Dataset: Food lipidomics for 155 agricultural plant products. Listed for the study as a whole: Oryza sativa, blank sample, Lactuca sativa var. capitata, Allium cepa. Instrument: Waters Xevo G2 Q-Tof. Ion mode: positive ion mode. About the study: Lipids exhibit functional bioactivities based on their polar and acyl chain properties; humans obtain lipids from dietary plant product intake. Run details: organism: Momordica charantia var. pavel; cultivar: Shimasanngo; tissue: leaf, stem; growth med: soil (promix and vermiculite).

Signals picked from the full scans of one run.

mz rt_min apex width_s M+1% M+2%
158.155 10.24 3.7e2 3 - -
129.104 10.24 3.4e2 2 - -
149.024 10.24 1.3e3 11 - -
871.573 10.24 1.2e3 7 - -
688.491 10.24 9.3e2 2 - -
950.897 10.24 5.6e2 2 44 -
450.356 10.24 5.0e2 2 - -
449.334 10.24 4.5e2 2 - -
780.547 10.24 3.7e2 3 - -
167.033 10.24 3.4e2 6 - -
712.498 10.25 8.6e2 4 - -
139.123 10.25 6.9e2 6 - -
757.557 10.25 5.5e2 3 - -
427.370 10.25 5.4e2 1 - -
951.887 10.25 4.1e2 3 - -
663.613 10.25 3.8e2 3 - -
756.538 10.25 3.3e2 2 - -
716.519 10.25 3.4e2 2 - -
895.544 10.25 3.4e2 2 88 -
190.957 10.26 1.3e3 1 - -
710.477 10.26 5.3e2 2 - -
129.101 10.26 4.6e2 2 - -
1050.924 10.26 3.6e2 2 - -
142.125 10.26 4.7e2 2 - -
691.493 10.26 3.5e2 3 - -
171.153 10.27 7.2e2 5 - -
1576.432 10.27 4.6e2 3 - -
151.125 10.27 5.2e2 7 - -
392.287 10.27 5.1e2 7 - -
934.855 10.27 4.6e2 2 - -
114.092 10.27 1.1e3 2 - -
183.150 10.27 7.7e2 8 - -
450.353 10.27 4.2e2 6 - -
688.492 10.28 1.0e3 3 - -
129.110 10.28 4.5e2 2 - -
893.544 10.28 1.0e3 3 79 -
190.961 10.28 7.6e2 2 - -
171.149 10.28 6.5e2 4 - -
156.141 10.28 4.6e2 2 - -
1573.432 10.29 8.8e2 4 - -
934.879 10.29 7.3e2 4 59 -
427.376 10.29 7.0e2 2 - -
892.536 10.29 4.9e2 4 - -
935.908 10.29 3.8e2 2 - -
714.481 10.29 3.6e2 2 - -
151.121 10.29 9.3e2 3 - -
689.491 10.29 5.0e2 5 - -
1049.879 10.29 4.2e2 4 - -
795.781 10.30 5.7e2 2 - -
693.456 10.30 4.3e2 2 - -
1572.426 10.30 5.8e2 2 - -
690.515 10.30 5.8e2 4 - -
114.095 10.30 5.4e2 2 - -
338.335 10.30 4.0e2 2 - -
871.564 10.31 1.5e3 3 - -
1577.421 10.31 4.5e2 5 - -
1010.911 10.31 3.8e2 4 - -
197.166 10.31 3.5e2 2 - -
111.093 10.31 1.1e3 4 - -
710.475 10.31 4.3e2 3 - -
689.501 10.31 4.1e2 2 - -
199.172 10.31 3.5e2 4 - -
1574.434 10.31 8.1e2 5 126 70
207.158 10.31 6.6e2 4 - -
895.547 10.31 4.7e2 1 - -
1048.915 10.32 1.0e3 1 - -
714.504 10.32 5.7e2 3 56 -
688.467 10.32 4.8e2 1 - -
1573.359 10.32 4.4e2 2 - -
338.346 10.32 3.7e2 2 - -
689.480 10.32 3.6e2 3 - -
392.290 10.33 5.7e2 2 - -
794.777 10.33 4.6e2 4 - -
1579.415 10.33 4.2e2 2 - -
893.538 10.34 6.3e2 3 - -
217.110 10.34 4.3e2 2 - -
871.582 10.34 9.8e2 2 - -
279.153 10.34 4.3e2 5 - -
207.152 10.34 3.8e2 2 - -
151.125 10.35 5.1e2 3 - -
908.838 10.35 5.5e2 2 - -
1048.897 10.35 4.9e2 1 - -
537.433 10.35 4.2e2 5 - -
183.147 10.35 6.9e2 3 - -
301.217 10.35 6.0e2 1 - -
895.544 10.35 3.7e2 3 - -
188.958 10.36 7.9e2 1 - -
690.508 10.36 6.9e2 3 42 23
129.105 10.37 5.3e2 3 - -
111.090 10.37 1.2e3 2 - -
536.436 10.37 9.2e2 8 - -
1574.444 10.38 5.4e2 2 - -
139.121 10.38 4.6e2 2 - -
147.932 10.38 1.3e3 29 - -
936.888 10.38 5.1e2 5 - -
149.029 10.38 4.4e2 2 - -
714.507 10.39 6.0e2 2 - -
712.491 10.39 4.9e2 3 - -
111.093 10.39 1.1e3 4 - -
756.550 10.39 4.7e2 9 65 -
